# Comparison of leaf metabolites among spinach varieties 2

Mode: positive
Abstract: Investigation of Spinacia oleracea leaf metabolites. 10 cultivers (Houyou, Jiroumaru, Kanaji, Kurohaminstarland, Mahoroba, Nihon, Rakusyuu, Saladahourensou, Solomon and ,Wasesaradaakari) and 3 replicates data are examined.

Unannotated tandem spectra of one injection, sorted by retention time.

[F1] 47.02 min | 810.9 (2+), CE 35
666.1 237
666.9 46
680.1 761
681.0 129
722.7 245
736.4 999
737.0 858
788.2 417
793.0 46
793.7 116
801.6 63
994.6 58
1065.6 131
1066.5 54
1164.6 248
1165.5 166
1221.5 113
1222.6 92

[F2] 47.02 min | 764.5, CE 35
307.2 28
335.4 48
383.3 17
405.2 18
451.3 20
479.8 37
483.8 21
515.6 29
567.4 86
585.5 999
598.1 35
679.4 22
693.1 19
699.9 22
711.5 22
724.8 22
729.0 14
729.6 97

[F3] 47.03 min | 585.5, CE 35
213.2 55
307.4 57
309.4 59
335.2 56
337.4 73
461.5 105
473.5 76
475.4 215
483.4 60
487.4 85
489.5 60
493.4 499
501.5 75
511.4 271
515.5 90
529.5 91
549.5 118
567.5 999

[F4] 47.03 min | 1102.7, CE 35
339.2 90
485.3 266
486.3 255
607.3 134
608.4 104
647.4 229
648.3 333
665.3 892
666.3 999
835.4 69
891.5 62
892.4 156
893.3 73
971.4 80
989.4 94
1044.5 311
1083.7 151
1084.7 500

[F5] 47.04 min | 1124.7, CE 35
863.7 16
864.6 16
899.7 18
949.6 11
994.7 36
995.6 62
1037.8 19
1038.8 22
1062.7 15
1065.6 324
1066.6 999
1067.7 18
1095.9 17
1096.7 30
1105.8 84
1106.7 254

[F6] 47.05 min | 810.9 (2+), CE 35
666.1 211
679.8 428
680.5 397
722.6 215
728.1 91
736.4 999
737.0 693
787.8 137
788.5 149
793.2 142
801.8 55
994.5 65
1065.5 131
1066.5 59
1164.6 259
1165.6 143
1221.6 97
1222.6 61

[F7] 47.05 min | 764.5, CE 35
233.2 19
309.0 21
333.2 27
335.1 25
415.6 29
427.3 20
457.2 24
491.3 22
504.6 38
508.3 30
511.4 24
553.3 28
567.4 168
585.5 999
711.0 19
729.5 98
746.7 19
747.5 41

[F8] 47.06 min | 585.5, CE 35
213.2 57
309.3 47
335.4 54
381.4 44
391.3 45
413.5 45
447.4 54
461.3 50
473.5 54
475.5 194
487.4 64
493.5 449
501.5 53
511.5 207
515.4 74
529.5 71
549.5 79
567.5 999

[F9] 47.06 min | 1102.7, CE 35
339.3 79
485.3 170
486.3 134
487.3 88
607.4 61
608.3 70
632.2 55
647.3 208
648.3 320
665.3 740
666.3 999
892.2 104
893.4 78
971.4 74
989.5 49
1044.5 280
1083.6 80
1084.6 465

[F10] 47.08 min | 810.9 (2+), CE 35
665.9 194
666.6 80
680.1 840
680.9 72
722.6 170
736.4 999
737.1 864
788.0 237
788.9 65
793.3 155
801.7 78
994.5 95
1065.4 131
1066.6 79
1164.5 330
1165.6 151
1221.6 132
1222.7 78

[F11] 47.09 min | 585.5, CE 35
305.4 54
307.3 92
333.2 57
335.1 59
337.4 61
369.4 55
397.5 66
461.3 70
473.5 71
475.4 225
487.5 55
493.5 607
501.5 95
511.5 217
515.5 78
529.4 56
549.5 82
567.5 999

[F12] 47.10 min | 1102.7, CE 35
339.1 78
485.3 279
486.4 306
487.2 77
607.4 113
608.4 117
647.4 337
648.3 346
665.3 993
666.3 999
892.5 181
893.4 121
971.6 101
989.5 61
1043.8 81
1044.5 285
1083.9 91
1084.6 501

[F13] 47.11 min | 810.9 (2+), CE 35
308.2 46
456.3 48
666.1 204
680.1 878
681.1 101
722.6 184
736.3 811
737.0 999
788.2 299
793.2 91
793.9 81
994.4 62
1065.5 92
1066.4 57
1164.5 266
1165.6 152
1221.6 121
1222.5 67

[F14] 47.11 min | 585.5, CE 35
309.4 92
323.4 55
335.4 72
337.2 69
433.4 62
435.4 55
443.4 60
461.4 65
473.4 87
475.3 170
487.5 71
493.4 506
501.5 64
511.4 240
515.5 59
529.4 77
549.6 68
567.5 999

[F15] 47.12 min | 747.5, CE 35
387.2 79
433.5 42
461.4 58
473.4 35
515.5 32
585.6 999
601.7 49
609.2 43
616.7 102
619.3 32
669.3 71
672.7 62
693.3 167
711.3 229
724.5 87
725.3 64
726.8 52
729.3 360

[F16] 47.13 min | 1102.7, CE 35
339.2 69
485.4 241
486.4 120
607.3 87
608.4 61
647.4 234
648.4 201
665.3 999
666.3 799
891.4 57
892.4 104
893.4 55
971.4 73
989.5 54
1043.4 54
1044.6 172
1083.7 138
1084.7 439

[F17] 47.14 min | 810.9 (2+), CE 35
665.8 60
666.5 73
680.1 459
722.6 104
728.0 36
736.6 999
737.5 79
788.2 206
793.2 86
794.1 36
801.8 54
994.5 40
1065.6 79
1066.6 38
1164.5 119
1165.5 84
1221.6 61
1222.6 42

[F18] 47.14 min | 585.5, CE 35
253.3 64
335.4 65
337.4 57
351.4 49
395.4 68
447.4 56
461.4 106
473.4 70
475.5 194
483.4 54
487.5 95
493.6 506
501.6 48
511.5 227
515.5 57
529.4 59
549.4 52
567.4 999

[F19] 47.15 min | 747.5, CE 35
259.4 57
445.1 61
527.6 49
555.8 57
567.3 63
583.7 65
584.9 103
585.5 999
603.7 150
651.5 124
664.4 55
669.4 125
693.5 183
701.2 67
711.4 362
725.0 57
729.4 737
730.7 115

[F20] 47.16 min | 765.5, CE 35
215.2 146
262.2 96
325.6 114
335.6 192
400.6 364
409.4 301
420.8 158
451.8 190
458.6 194
547.2 179
568.6 318
586.4 999
593.8 103
601.2 84
609.4 239
625.5 99
636.6 242
730.3 251

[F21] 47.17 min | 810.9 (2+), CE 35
666.1 131
679.8 278
680.5 278
722.7 144
727.7 36
736.6 999
737.5 81
788.1 215
788.9 41
793.5 88
801.8 42
994.4 40
1065.5 77
1066.4 41
1164.5 189
1165.6 81
1221.6 76
1222.7 45

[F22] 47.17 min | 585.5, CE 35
309.4 62
335.3 59
337.3 61
381.3 63
383.4 52
419.5 48
447.3 52
461.3 74
473.5 50
475.4 236
487.4 87
493.5 483
501.4 78
511.4 206
515.3 75
529.4 55
549.5 74
567.4 999

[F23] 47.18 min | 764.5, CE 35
307.2 30
315.2 33
335.4 88
341.4 14
373.6 16
463.7 30
489.4 17
493.4 25
501.5 27
503.5 15
511.9 15
521.6 16
567.4 146
585.5 999
729.0 113
742.5 22
746.4 18
747.3 29

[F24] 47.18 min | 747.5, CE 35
339.5 40
353.1 35
405.5 34
429.6 29
521.2 31
543.5 37
555.3 42
583.6 89
585.5 999
602.5 37
657.7 31
669.7 81
675.5 71
693.5 120
711.5 294
726.5 41
729.5 515
730.1 41

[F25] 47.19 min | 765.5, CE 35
237.2 144
293.3 136
335.6 253
475.2 121
476.2 187
487.0 74
504.1 121
567.6 135
568.8 349
586.0 356
586.6 999
635.5 107
667.4 149
668.8 97
709.6 112
712.6 255
730.3 147
745.2 133

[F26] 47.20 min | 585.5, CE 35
213.3 62
241.2 60
309.3 97
381.5 56
391.4 52
395.4 68
447.4 121
461.3 113
473.4 49
475.5 243
487.4 94
489.4 72
493.5 527
501.4 58
511.5 249
529.5 55
549.4 78
567.4 999

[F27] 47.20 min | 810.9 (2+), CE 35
666.0 221
667.0 37
680.2 856
722.6 217
727.9 96
736.4 999
737.0 710
788.1 294
793.2 86
793.9 67
801.7 43
994.4 70
1065.5 113
1066.5 45
1164.5 299
1165.6 149
1221.6 125
1222.6 53

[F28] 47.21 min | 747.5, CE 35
233.6 29
307.3 28
493.4 35
503.5 31
511.3 27
553.8 34
583.4 67
585.6 999
602.2 40
616.7 30
669.4 67
672.5 36
675.4 100
693.5 153
711.3 126
725.1 35
728.7 27
729.4 306

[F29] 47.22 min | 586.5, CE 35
269.3 64
335.5 78
383.4 68
475.4 172
476.6 159
487.4 62
488.3 64
489.5 63
493.4 440
494.4 470
501.4 78
502.5 80
511.5 193
512.5 160
529.5 82
550.5 90
567.5 620
568.5 999

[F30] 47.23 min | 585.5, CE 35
213.3 62
333.3 53
335.2 59
337.4 49
355.4 49
369.3 71
395.3 51
461.3 67
475.5 167
487.5 65
493.4 560
501.5 81
503.5 62
511.4 231
515.4 65
529.5 77
549.5 78
567.6 999

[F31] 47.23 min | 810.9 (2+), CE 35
665.9 87
666.7 44
680.1 473
680.9 60
722.7 100
728.0 47
736.6 999
737.5 86
787.9 86
788.5 94
793.6 74
994.4 29
1065.4 63
1066.5 40
1164.5 134
1165.5 86
1221.6 71
1222.6 40

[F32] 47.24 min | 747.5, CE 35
381.4 44
479.2 28
519.6 39
567.7 42
581.4 35
585.4 999
609.5 44
619.8 38
627.5 37
641.5 31
665.6 45
669.1 60
673.3 45
675.8 35
689.3 50
693.5 158
711.4 143
729.4 296

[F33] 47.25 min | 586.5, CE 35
309.3 78
337.4 65
381.4 63
395.5 70
461.4 73
473.3 93
475.4 234
476.4 121
487.5 97
493.4 569
494.4 275
501.4 82
511.5 257
512.5 142
529.5 81
549.3 64
567.5 999
568.5 563

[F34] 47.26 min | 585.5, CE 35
309.3 59
333.2 58
335.3 60
351.2 64
369.4 50
447.5 52
461.3 74
463.4 62
473.3 49
475.4 248
487.5 93
493.5 642
501.5 87
511.5 193
515.5 110
529.4 84
549.4 59
567.5 999

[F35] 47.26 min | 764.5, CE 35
307.3 34
309.4 17
333.6 29
335.3 17
337.2 13
405.2 13
449.7 14
475.4 18
493.5 29
497.4 21
503.5 14
567.5 153
585.5 999
693.4 17
711.6 31
729.3 167
746.8 18
747.5 13

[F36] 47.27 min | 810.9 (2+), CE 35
666.1 189
680.0 631
680.9 68
722.6 133
736.5 999
737.1 502
788.2 287
789.0 42
793.2 121
794.1 57
801.7 62
994.5 48
1065.5 86
1066.6 48
1164.5 233
1165.6 102
1221.6 97
1222.6 57

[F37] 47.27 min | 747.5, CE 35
307.3 24
332.9 26
351.1 40
419.4 46
433.4 64
478.9 27
515.5 24
567.2 34
585.5 999
609.6 39
619.7 27
669.4 122
675.5 82
693.5 220
711.4 226
725.4 28
729.4 488
730.1 44

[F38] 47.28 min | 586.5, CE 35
338.5 61
461.4 58
462.5 77
475.4 129
476.5 176
488.6 76
490.5 87
493.6 243
494.5 447
501.5 54
502.5 94
511.3 83
512.5 241
516.3 102
530.5 78
550.5 61
567.6 360
568.5 999

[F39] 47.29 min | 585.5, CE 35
269.3 55
307.4 62
335.4 59
337.3 104
395.3 64
447.3 64
461.4 59
475.5 207
487.5 62
493.4 489
501.5 70
503.3 56
511.4 252
515.5 61
529.4 91
543.5 57
549.4 79
567.5 999

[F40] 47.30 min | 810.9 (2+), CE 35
665.8 86
666.4 139
680.1 805
681.0 131
722.7 215
727.7 87
736.4 999
737.0 810
788.1 262
789.1 84
793.5 131
801.6 102
994.4 63
1065.6 108
1164.5 298
1165.5 171
1221.6 108
1222.6 78

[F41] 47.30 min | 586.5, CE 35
313.3 62
462.4 76
473.5 51
475.6 130
476.5 192
487.4 53
488.5 70
490.6 55
493.4 230
494.5 474
502.5 93
511.6 98
512.5 209
529.4 64
530.4 68
550.5 71
567.5 454
568.6 999

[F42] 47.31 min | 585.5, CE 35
307.3 67
309.3 59
333.4 59
335.3 60
337.4 70
365.3 64
395.5 71
461.4 121
475.4 280
487.5 91
489.4 73
493.5 537
501.4 129
511.4 230
515.5 110
529.5 97
549.5 97
567.4 999

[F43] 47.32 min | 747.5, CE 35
307.4 57
405.3 80
435.5 68
461.3 43
479.2 50
547.1 35
585.5 999
609.7 75
627.4 62
651.7 99
663.3 40
669.3 145
673.1 165
675.5 110
693.4 105
711.4 319
729.2 458
729.9 91

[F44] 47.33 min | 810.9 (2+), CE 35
666.1 234
680.1 856
681.0 85
722.6 215
728.1 78
736.3 958
737.0 999
788.1 240
789.0 51
793.2 115
794.1 42
994.4 76
1065.5 128
1066.5 57
1164.5 260
1165.6 126
1221.5 115
1222.6 50

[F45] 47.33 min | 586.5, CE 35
199.1 44
309.2 45
335.4 64
381.4 43
474.5 60
475.3 83
476.5 205
493.3 305
494.4 518
504.4 44
511.4 144
512.4 193
515.3 45
516.4 52
530.5 42
550.4 79
567.5 492
568.5 999

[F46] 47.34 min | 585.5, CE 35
255.2 43
307.5 50
309.4 55
333.3 39
335.4 49
337.4 45
355.4 43
369.4 51
381.3 41
461.4 63
475.4 176
487.4 69
493.5 537
501.5 58
511.4 205
529.4 77
549.5 69
567.5 999

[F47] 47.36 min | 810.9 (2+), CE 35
665.8 97
666.5 68
680.2 544
722.7 98
727.8 40
736.6 999
737.5 77
788.1 172
789.0 35
792.9 45
793.6 61
994.4 29
1065.5 74
1066.6 36
1164.6 175
1165.6 75
1221.6 60
1222.7 49

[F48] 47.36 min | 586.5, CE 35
309.3 69
462.4 59
474.5 62
475.4 157
476.5 144
487.4 89
488.4 63
493.5 277
494.5 442
502.5 78
511.4 132
512.5 138
515.3 57
516.3 70
529.6 66
550.5 105
567.5 452
568.5 999

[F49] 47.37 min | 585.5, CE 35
307.3 46
335.3 53
337.4 49
341.3 47
355.4 47
395.4 45
447.3 45
461.5 55
473.4 45
475.4 171
487.4 77
489.5 52
493.5 440
501.5 64
511.5 219
515.5 81
529.5 62
567.5 999

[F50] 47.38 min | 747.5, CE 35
251.5 34
307.3 37
337.5 26
405.4 44
419.4 29
433.4 29
451.4 37
479.6 30
551.4 34
585.4 999
597.6 46
624.5 26
651.3 78
669.3 78
675.4 54
693.5 224
711.3 336
729.4 527

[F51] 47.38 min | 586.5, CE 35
199.2 61
307.3 53
309.4 60
448.6 58
462.5 62
475.4 115
476.4 200
487.6 58
488.4 65
493.4 313
494.5 457
502.1 65
511.5 90
512.5 158
516.4 67
549.4 54
567.5 386
568.5 999

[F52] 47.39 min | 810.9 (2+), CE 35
666.1 165
679.9 337
680.5 296
722.5 138
723.2 63
727.7 61
736.6 999
737.5 83
788.1 207
788.9 48
793.5 67
801.6 57
1065.4 76
1066.4 42
1164.6 189
1165.6 107
1221.6 83
1222.6 53

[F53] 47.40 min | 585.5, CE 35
309.3 55
335.2 72
381.5 50
447.5 46
461.2 49
473.5 73
475.5 223
487.5 54
489.4 73
493.5 509
501.4 53
503.4 61
511.4 196
515.5 79
529.4 74
539.4 54
549.5 54
567.5 999

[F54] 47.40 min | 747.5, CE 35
323.2 34
531.4 29
549.6 29
567.6 57
583.5 33
585.5 999
597.6 27
601.4 27
609.6 33
616.3 41
627.5 30
651.4 28
669.3 64
675.6 54
693.4 169
711.5 215
729.2 368
729.9 28

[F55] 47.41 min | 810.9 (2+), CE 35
439.1 29
666.1 109
679.9 274
680.5 173
722.7 85
727.7 54
736.6 999
737.5 106
788.2 166
789.0 41
792.8 37
793.7 95
994.4 46
1065.5 88
1066.6 42
1164.6 189
1165.6 83
1221.6 84

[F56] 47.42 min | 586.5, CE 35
309.4 74
335.4 76
355.4 76
419.3 92
461.3 117
462.4 74
475.4 220
476.4 157
487.5 86
493.4 642
494.5 421
501.5 82
502.5 76
511.4 281
512.5 183
549.6 75
567.5 999
568.5 947

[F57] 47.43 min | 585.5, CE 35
307.4 73
309.4 58
317.4 57
335.4 65
337.4 59
387.4 54
409.4 55
461.4 94
473.3 59
475.5 268
487.5 104
493.5 480
501.5 111
511.4 247
515.4 62
529.3 58
549.4 92
567.5 999

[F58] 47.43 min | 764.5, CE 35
307.3 16
309.5 17
335.4 88
337.5 23
343.2 16
361.5 14
447.4 11
475.2 26
477.5 12
493.5 35
501.6 29
503.4 11
511.4 15
515.4 17
567.5 145
585.5 999
729.3 204
747.2 14

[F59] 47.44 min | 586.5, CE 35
241.3 67
309.3 74
335.4 99
337.4 72
395.4 82
462.4 88
474.6 77
475.4 163
476.5 178
488.4 91
493.5 523
494.5 494
501.6 82
511.4 186
512.5 184
516.4 67
567.5 743
568.5 999

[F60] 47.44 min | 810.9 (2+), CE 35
308.3 56
666.1 205
680.1 911
681.1 83
722.6 266
728.3 87
736.3 999
737.1 901
787.9 175
788.7 131
793.2 155
994.6 66
1065.5 174
1066.7 59
1164.6 301
1165.7 190
1221.6 146
1222.6 123

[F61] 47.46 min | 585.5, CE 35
215.2 64
241.3 46
307.2 49
333.3 53
335.3 62
337.4 49
449.4 46
461.4 89
475.5 201
487.5 79
489.5 59
493.6 428
501.4 82
511.4 200
515.5 59
529.4 47
549.3 72
567.4 999

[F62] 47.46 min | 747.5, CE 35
241.3 46
405.5 25
461.4 35
469.2 29
567.5 50
583.5 63
585.5 999
595.6 26
597.4 47
609.3 56
627.6 23
651.3 40
669.4 50
675.5 37
693.5 173
711.5 147
728.9 58
729.5 702

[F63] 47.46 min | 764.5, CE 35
305.3 13
307.3 48
321.3 15
333.2 29
335.3 82
337.4 21
377.3 12
475.4 31
489.4 17
493.6 20
497.3 17
515.5 29
567.6 176
585.4 999
693.5 19
711.4 43
729.4 198
747.1 63

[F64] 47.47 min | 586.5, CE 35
309.4 53
410.4 58
447.5 66
448.5 60
462.3 52
475.6 114
476.4 182
488.5 85
493.5 238
494.5 439
501.5 61
502.5 97
512.6 195
516.4 83
530.5 78
550.6 113
567.7 441
568.5 999

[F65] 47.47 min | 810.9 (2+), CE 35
665.9 157
666.6 92
680.1 743
680.9 75
722.6 203
727.7 66
736.4 999
737.0 839
788.1 283
793.2 119
801.7 92
994.5 48
1065.5 138
1066.5 61
1164.5 291
1165.6 126
1221.6 122
1222.6 66

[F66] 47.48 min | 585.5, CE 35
213.3 46
309.3 72
323.3 44
335.4 46
337.4 68
429.4 56
461.4 69
473.5 66
475.5 216
487.5 53
489.4 50
493.5 410
501.5 57
511.5 184
515.5 60
529.5 57
549.5 64
567.5 999

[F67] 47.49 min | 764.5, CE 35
235.2 15
283.3 19
307.3 26
309.4 20
335.3 53
337.3 29
409.5 14
469.3 16
475.7 17
493.3 18
511.3 26
515.5 20
567.5 117
585.4 999
711.2 31
729.4 129
746.8 16
747.5 21

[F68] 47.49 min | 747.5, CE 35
253.3 29
403.3 27
469.6 45
479.3 40
487.5 28
497.4 35
583.6 57
585.5 999
597.5 35
609.5 35
619.4 37
627.7 31
651.5 29
669.4 37
675.7 70
693.5 112
711.5 138
729.4 518

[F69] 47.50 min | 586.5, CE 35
213.2 76
335.2 71
461.4 83
473.4 87
475.5 244
476.4 176
487.4 122
493.4 727
494.5 378
501.4 98
511.4 315
512.4 160
515.5 72
529.5 91
549.4 93
550.4 99
567.4 999
568.4 866

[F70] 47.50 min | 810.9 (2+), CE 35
665.8 143
666.5 112
680.1 776
680.9 87
722.7 198
736.4 999
737.0 790
787.9 165
788.5 160
793.8 85
801.6 64
994.5 79
1065.6 110
1066.5 65
1164.6 295
1165.5 144
1221.6 130
1222.6 76

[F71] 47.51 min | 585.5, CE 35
213.2 57
309.4 54
327.4 49
337.4 56
395.4 62
447.4 50
461.4 77
475.5 221
487.5 100
489.5 59
493.5 572
501.5 84
511.5 227
515.3 83
529.5 92
543.4 43
549.5 88
567.4 999

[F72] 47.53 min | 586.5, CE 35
335.4 48
337.4 50
355.4 47
461.3 57
475.5 79
476.5 231
487.4 60
488.5 55
493.4 276
494.5 530
502.5 66
511.5 117
512.5 190
529.5 62
530.4 83
550.6 122
567.5 445
568.6 999

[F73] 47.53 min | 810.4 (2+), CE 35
666.1 130
680.1 546
681.1 42
722.7 153
727.7 48
736.6 999
737.5 83
788.2 212
793.2 84
794.1 43
801.9 38
994.5 35
1065.5 55
1066.5 56
1164.6 157
1165.5 77
1221.6 67
1222.6 47

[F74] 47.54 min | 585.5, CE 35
335.5 58
337.3 58
395.4 59
409.3 70
447.5 71
461.5 108
463.4 58
473.4 63
475.5 281
487.5 96
489.5 83
493.5 517
501.6 79
511.5 207
515.5 73
529.5 67
549.5 76
567.5 999
